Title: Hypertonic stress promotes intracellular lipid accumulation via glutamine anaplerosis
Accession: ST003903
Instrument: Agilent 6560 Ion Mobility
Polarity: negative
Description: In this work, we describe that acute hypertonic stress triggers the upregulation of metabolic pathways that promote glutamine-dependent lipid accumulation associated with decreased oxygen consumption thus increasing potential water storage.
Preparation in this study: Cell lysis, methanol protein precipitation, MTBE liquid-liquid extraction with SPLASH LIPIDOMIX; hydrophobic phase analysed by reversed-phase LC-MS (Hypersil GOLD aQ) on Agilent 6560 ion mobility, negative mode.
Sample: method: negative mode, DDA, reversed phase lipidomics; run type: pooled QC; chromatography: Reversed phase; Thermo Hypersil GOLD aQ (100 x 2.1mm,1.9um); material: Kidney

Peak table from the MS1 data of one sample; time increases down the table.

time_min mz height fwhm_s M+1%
20.37 691.0374 4.2e3 84 -
20.37 785.0462 3.9e3 27 -
20.37 583.0327 3.7e3 5 -
20.37 349.0028 3.6e3 10 -
20.38 485.0154 4.1e3 10 -
20.38 407.0094 4.0e3 34 -
20.38 327.0010 3.9e3 49 -
20.38 294.9994 3.7e3 17 -
20.38 801.0475 3.5e3 115 -
20.38 218.9882 3.5e3 44 -
20.40 276.9943 4.8e3 9 -
20.40 333.0118 4.0e3 8 -
20.40 603.0325 4.0e3 16 -
20.40 597.0225 4.0e3 11 -
20.40 749.0499 3.7e3 11 -
20.40 567.0244 3.7e3 66 -
20.40 701.0374 3.5e3 41 -
20.42 280.9998 4.7e3 27 -
20.42 537.0210 4.5e3 110 -
20.42 385.0112 4.3e3 31 -
20.42 755.0441 3.8e3 76 -
20.42 427.0213 3.6e3 10 -
20.42 445.0205 3.6e3 10 -
20.42 699.0390 3.5e3 49 -
20.42 667.0311 3.4e3 22 -
20.42 252.9902 3.3e3 7 -
20.43 317.0008 4.3e3 5 -
20.43 707.0384 4.1e3 111 -
20.43 409.0119 4.1e3 24 -
20.43 229.1441 3.6e3 165 -
20.45 661.0325 5.0e3 39 -
20.45 629.0309 4.3e3 9 -
20.45 441.0041 4.2e3 14 -
20.45 695.0354 3.9e3 69 -
20.45 965.0615 3.5e3 42 -
20.46 565.0312 3.8e3 21 -
20.46 207.0062 3.6e3 7 -
20.46 713.0417 3.5e3 30 -
20.48 433.0129 6.2e3 199 -
20.48 529.0246 4.7e3 62 -
20.48 274.9974 4.1e3 35 -
20.48 867.0536 4.0e3 131 -
20.48 555.0221 3.9e3 40 -
20.48 379.0065 3.6e3 11 -
20.48 663.0371 3.3e3 7 -
20.49 395.0096 4.7e3 26 -
20.49 262.9929 4.1e3 7 -
20.49 765.0434 3.8e3 164 -
20.49 495.0187 3.8e3 15 -
20.49 241.0082 3.7e3 30 -
20.49 713.0340 3.6e3 9 -
20.49 324.9995 3.5e3 19 -
20.49 895.0572 3.5e3 57 -
20.49 467.0138 3.5e3 5 -
20.49 829.0512 3.5e3 19 -
20.49 303.0010 3.4e3 6 -
20.49 585.0211 3.4e3 6 -
20.51 547.0231 4.3e3 58 -
20.51 315.0071 4.1e3 28 -
20.51 357.0068 3.9e3 7 -
20.51 751.0432 3.9e3 143 -
20.51 847.0507 3.7e3 49 -
20.51 979.0628 3.6e3 139 -
20.51 825.0483 3.5e3 29 -
20.51 597.0317 3.5e3 5 -
20.52 421.0109 4.1e3 47 -
20.52 575.0250 3.9e3 21 -
20.52 381.0126 3.8e3 10 -
20.52 891.0550 3.7e3 93 -
20.52 539.0188 3.4e3 14 -
20.52 457.0215 3.4e3 8 -
20.52 881.0534 3.4e3 46 -
20.54 535.0215 4.1e3 75 -
20.54 761.0445 4.0e3 60 -
20.54 517.0184 3.9e3 28 -
20.54 375.0062 3.6e3 3 -
20.54 731.0487 3.5e3 5 -
20.54 681.0310 3.5e3 10 -
20.55 351.0066 6.2e3 172 -
20.55 611.0301 4.5e3 143 -
20.55 601.0294 4.5e3 179 -
20.55 451.0174 4.2e3 30 -
20.55 827.0486 4.0e3 124 -
20.55 523.0187 3.9e3 60 -
20.55 201.1126 3.8e3 18 -
20.55 507.0236 3.4e3 10 -
20.55 685.0363 3.4e3 42 -
20.55 585.0299 3.3e3 11 -
20.57 413.0086 4.8e3 20 -
20.57 557.0273 3.9e3 41 -
20.57 461.0177 3.8e3 47 -
20.57 865.0523 3.7e3 149 -
20.57 751.0495 3.5e3 14 -
20.59 323.0102 6.5e3 250 -
20.59 519.0232 5.2e3 274 -
20.59 411.0124 4.2e3 12 -
20.59 583.0286 4.0e3 64 -
20.59 393.0091 4.0e3 122 -
20.59 254.9873 3.9e3 11 -
20.59 475.0232 3.8e3 14 -
20.59 335.0070 3.7e3 11 -
20.59 853.0507 3.3e3 140 -
20.61 447.0161 4.2e3 32 -
20.61 317.0040 4.1e3 62 -
20.61 479.0234 4.1e3 50 -
20.61 541.0259 4.1e3 18 -
20.61 345.0075 4.0e3 69 -
20.61 250.9995 3.9e3 5 -
20.61 268.9985 3.9e3 11 -
20.61 809.0460 3.9e3 90 -
20.61 489.0136 3.7e3 12 -
20.62 318.9986 4.8e3 7 -
20.62 557.0215 4.0e3 11 -
20.62 695.0291 4.0e3 5 -
20.62 589.0306 3.9e3 75 -
20.62 441.0141 3.8e3 28 -
20.62 597.0275 3.8e3 24 -
20.62 721.0419 3.7e3 95 -
20.62 671.0392 3.7e3 29 -
20.62 649.0348 3.7e3 36 -
20.62 155.0714 3.5e3 19 -
20.62 267.0019 3.3e3 9 -
20.64 483.0152 4.6e3 25 -
20.64 469.0245 4.6e3 8 -
20.64 559.0257 4.1e3 39 -
20.64 427.0136 3.7e3 14 -
20.64 244.9857 3.6e3 7 -
20.64 657.0375 3.5e3 64 -
20.66 419.0137 4.0e3 29 -
20.66 212.9965 3.3e3 45 -
20.67 565.0217 4.7e3 7 -
20.67 533.0230 4.5e3 42 -
20.67 627.0322 4.0e3 88 -
20.67 481.0160 4.0e3 31 -
20.67 693.0429 3.9e3 7 -
20.67 409.0085 3.8e3 12 -
20.67 603.0290 3.7e3 62 -
20.69 276.9936 5.3e3 28 -
20.69 737.0416 4.3e3 92 -
20.69 324.9981 4.3e3 15 -
20.69 453.0157 3.9e3 53 -
20.69 507.0156 3.6e3 26 -
20.70 579.0270 5.3e3 186 -
20.70 551.0258 5.0e3 159 -
20.70 555.0245 4.2e3 100 -
20.70 663.0363 3.8e3 23 -
20.70 333.0075 3.8e3 25 -
20.70 661.0403 3.4e3 22 -
20.70 250.9947 3.3e3 9 -
20.70 749.0386 3.3e3 13 -
20.70 244.9932 3.3e3 8 -
20.70 875.0544 3.3e3 139 -
20.72 455.0151 6.0e3 169 -
20.72 593.0320 5.1e3 38 -
20.72 509.0225 4.7e3 54 -
20.72 311.1689 4.1e3 230 -
20.72 701.0426 3.9e3 8 -
20.72 475.0141 3.7e3 12 -
20.72 214.9946 3.6e3 25 -
20.72 467.0124 3.5e3 6 -
20.73 697.0389 3.9e3 33 -
20.73 767.0468 3.7e3 71 -
20.73 371.0066 3.3e3 4 -
20.74 298.9971 4.8e3 22 -
20.74 273.0133 4.2e3 24 -
20.74 615.0306 4.0e3 57 -
20.74 467.0170 4.0e3 42 -
20.74 819.0510 3.9e3 19 -
20.74 461.0152 3.6e3 6 -
20.74 1013.0607 3.6e3 100 -
20.74 943.0588 3.3e3 68 -
20.75 541.0207 4.5e3 6 -
20.75 375.0064 4.3e3 35 -
20.75 651.0335 4.3e3 184 -
20.75 583.0347 4.2e3 7 -
20.75 639.0357 4.1e3 40 -
20.75 729.0397 3.7e3 46 -
20.75 621.0330 3.7e3 58 -
20.75 429.0129 3.7e3 15 -
20.77 359.0014 4.2e3 12 -
20.77 739.0425 3.9e3 28 -
20.77 631.0266 3.8e3 19 -
20.77 617.0302 3.8e3 69 -
20.77 439.0125 3.6e3 40 -
20.77 835.0502 3.5e3 115 -
20.77 495.0235 3.5e3 12 -
20.79 401.0076 5.2e3 41 -
20.79 247.0000 4.3e3 99 -
20.79 577.0271 4.1e3 53 -
20.79 257.0035 3.9e3 70 -
20.79 411.0109 3.9e3 12 -
20.80 543.0272 4.2e3 38 -
20.80 497.0209 4.2e3 21 -
20.80 347.0067 3.3e3 15 -
20.82 307.0026 5.7e3 235 -
20.82 441.0096 4.4e3 23 -
20.82 485.0162 3.9e3 16 -
20.82 525.0193 3.8e3 23 -
20.82 743.0362 3.6e3 25 -
20.82 427.0165 3.5e3 6 -
20.82 361.0111 3.3e3 8 -
20.82 713.0326 3.3e3 17 -
20.82 453.0084 3.3e3 7 -
20.83 587.0256 4.3e3 151 -
20.83 605.0317 4.3e3 49 -
20.83 413.0090 4.1e3 8 -
20.83 493.0244 3.6e3 10 -
20.83 335.0051 3.6e3 24 -
20.83 719.0353 3.5e3 15 -
20.85 469.0178 4.5e3 19 -
20.85 443.0152 4.1e3 87 -
20.85 595.0291 3.9e3 32 -
20.85 284.9983 3.9e3 53 -
20.85 365.0146 3.9e3 17 -
20.85 303.0043 3.5e3 19 -
20.87 487.0197 5.3e3 164 -
20.87 269.0018 4.7e3 18 -
20.87 313.0058 4.7e3 77 -
20.87 272.9958 3.7e3 22 -
20.87 264.9909 3.6e3 24 -
20.87 777.0401 3.6e3 39 -
20.87 294.9975 3.5e3 18 -
20.88 551.0303 4.6e3 6 -
20.88 573.0282 4.1e3 50 -
20.88 659.0395 4.0e3 11 -
20.88 403.0149 4.0e3 25 -
20.88 274.9965 4.0e3 19 -
20.88 639.0336 3.9e3 33 -
20.88 785.0471 3.6e3 69 -
20.90 331.0031 4.3e3 41 -
20.90 379.0065 4.3e3 16 -
20.90 823.0465 3.8e3 125 -
20.90 231.0034 3.7e3 45 -
20.90 228.9937 3.5e3 9 -
20.90 593.0245 3.3e3 11 -
20.92 501.0229 4.5e3 118 -
20.92 633.0320 4.5e3 162 -
20.92 336.9968 4.3e3 13 -
20.92 337.0276 4.1e3 29 -
20.92 254.9873 4.0e3 13 -
20.92 429.0188 4.0e3 27 -
20.92 407.0114 3.8e3 30 -
20.92 797.0468 3.7e3 163 -
20.93 216.9904 3.9e3 52 -
20.93 485.0159 3.8e3 21 -
20.93 329.0011 3.6e3 9 -
20.93 493.0194 3.6e3 33 -
20.93 413.0165 3.3e3 9 -
20.95 325.0020 3.8e3 53 -
20.95 937.0627 3.4e3 36 -
20.96 308.9998 6.1e3 148 -
20.96 527.0239 4.4e3 66 -
20.96 481.0204 4.4e3 38 -
20.96 683.0348 4.3e3 63 -
20.96 305.0062 3.8e3 13 -
20.96 212.9963 3.3e3 25 -
20.98 286.9947 5.7e3 48 -
20.98 623.0326 4.6e3 15 -
20.98 241.0085 4.2e3 18 -
20.98 395.0116 4.1e3 35 -
20.98 613.0291 3.6e3 12 -
20.98 321.0041 3.4e3 10 -
20.98 637.0370 3.3e3 7 -
20.98 847.0441 3.3e3 28 -
20.99 503.0177 4.3e3 50 -
20.99 349.0058 4.1e3 19 -
20.99 419.0149 3.8e3 10 -
20.99 641.0352 3.7e3 6 -
20.99 557.0267 3.5e3 27 -
20.99 791.0455 3.4e3 57 -
20.99 155.0710 3.3e3 43 -
21.01 359.0006 5.1e3 20 -
21.01 643.0345 4.2e3 111 -
21.01 517.0198 4.2e3 106 -
21.01 343.0039 3.8e3 29 -
21.01 755.0416 3.6e3 28 -
21.02 226.9959 5.7e3 153 -
21.02 391.0053 5.6e3 75 -
21.02 361.0081 4.2e3 105 -
21.02 403.0133 4.0e3 44 -
21.02 539.0257 3.7e3 40 -
21.02 869.0523 3.3e3 49 -
21.02 687.0367 3.3e3 19 -
21.02 353.0109 3.3e3 11 -
21.02 871.0548 3.3e3 66 -
21.04 319.0017 5.2e3 27 -
21.04 497.0202 4.9e3 14 -
21.04 501.0189 4.7e3 35 -
21.04 541.0264 4.2e3 35 -
21.04 477.0226 4.2e3 19 -
21.04 615.0386 4.1e3 7 -
21.04 581.0208 3.7e3 10 -
21.04 921.0563 3.4e3 105 -
21.04 879.0560 3.4e3 61 -
21.05 369.0029 5.0e3 28 -
21.05 445.0141 4.5e3 23 -
21.05 289.0068 4.2e3 43 -
21.05 505.0216 4.1e3 5 -
21.05 939.0587 3.6e3 72 -
21.05 825.0503 3.4e3 80 -
21.05 641.0285 3.4e3 21 -
21.07 511.0244 4.4e3 167 -
21.07 473.0105 4.4e3 21 -
21.07 677.0348 4.2e3 83 -
21.07 333.0045 3.9e3 10 -
21.07 447.0219 3.8e3 13 -
21.07 491.0179 3.6e3 33 -
21.07 861.0531 3.5e3 66 -
21.07 305.0205 3.3e3 14 -
21.09 419.0189 4.7e3 14 -
21.09 697.0422 3.9e3 13 -
21.09 283.0020 3.9e3 34 -
21.09 385.0151 3.9e3 8 -
21.09 389.0073 3.8e3 7 -
21.09 379.0048 3.7e3 14 -
21.09 739.0375 3.6e3 25 -
21.09 262.9927 3.6e3 12 -
21.09 304.9938 3.4e3 9 -
21.10 629.0324 4.7e3 52 -
21.10 747.0415 4.2e3 127 -
21.10 389.0110 4.0e3 35 -
21.10 805.0530 3.8e3 8 -
21.10 230.9869 3.5e3 33 -
21.12 423.0101 5.6e3 108 -
21.12 469.0224 4.9e3 19 -
21.12 355.0139 4.8e3 14 -
21.12 254.9893 4.5e3 15 -
21.12 605.0264 4.1e3 29 -
21.12 395.0064 3.6e3 9 -
21.12 901.0573 3.3e3 88 -
21.13 315.0055 3.7e3 25 -
21.13 185.0274 3.6e3 26 -
21.15 363.0076 5.1e3 63 -
21.15 475.0153 4.3e3 19 -
21.15 631.0304 3.6e3 101 -
21.15 575.0274 3.5e3 12 -
21.17 769.0456 4.1e3 146 -
21.17 803.0484 3.9e3 92 -
21.17 783.0457 3.8e3 148 -
21.17 475.0219 3.4e3 17 -
21.18 268.9985 5.0e3 7 -
21.18 417.0137 4.9e3 40 -
21.18 421.0122 4.4e3 46 -
21.18 655.0355 4.1e3 118 -
21.18 625.0324 4.0e3 11 -
21.18 531.0203 4.0e3 28 -
21.18 287.0114 3.7e3 7 -
21.18 250.9944 3.7e3 20 -
21.18 347.0076 3.6e3 8 -
21.18 671.0318 3.4e3 9 -
21.20 257.0040 4.0e3 15 -
21.20 559.0301 3.9e3 19 -
21.20 453.0102 3.8e3 17 -
21.20 743.0416 3.8e3 23 -
21.20 499.0156 3.4e3 11 -
21.21 242.9878 5.1e3 78 -
21.21 591.0298 4.7e3 219 -
21.21 549.0233 4.2e3 57 -
21.21 855.0498 3.8e3 95 -
21.21 399.0081 3.7e3 9 -
21.21 685.0394 3.6e3 97 -
21.21 841.0516 3.6e3 79 -
21.21 377.0110 3.5e3 10 -
21.23 545.0253 4.5e3 67 -
21.23 274.9978 4.3e3 45 -
21.23 711.0393 4.0e3 86 -
21.23 683.0342 3.9e3 43 -
21.23 673.0406 3.8e3 12 -
21.23 463.0196 3.8e3 41 -
21.23 523.0232 3.7e3 23 -
21.23 703.0452 3.3e3 11 -
21.24 421.1880 5.4e3 236 -
21.24 467.0141 4.1e3 9 -
21.24 385.0103 4.0e3 45 -
21.24 833.0519 3.7e3 91 -
21.24 795.0447 3.7e3 125 -
21.24 815.0492 3.6e3 17 -
21.24 887.0538 3.6e3 269 -
21.24 335.0119 3.5e3 6 -
21.24 507.0110 3.4e3 8 -
21.24 461.0219 3.4e3 17 -
21.26 276.9955 4.6e3 19 -
21.26 689.0404 4.3e3 70 -
21.26 513.0271 4.0e3 10 -
21.26 553.0192 3.9e3 8 -
21.26 298.9936 3.9e3 6 -
21.26 491.0244 3.9e3 9 -
21.26 615.0279 3.9e3 32 -
21.26 897.0553 3.3e3 55 -
21.27 419.0141 4.6e3 18 -
21.27 581.0268 4.3e3 60 -
21.27 779.0465 4.0e3 239 -
21.27 397.0123 3.8e3 47 -
21.27 599.0288 3.6e3 53 -
21.27 637.0301 3.6e3 28 -
21.27 701.0393 3.3e3 48 -
21.29 333.0090 4.9e3 47 -
21.29 497.0198 4.7e3 40 -
21.29 537.0230 4.3e3 38 -
21.29 471.0134 4.3e3 27 -
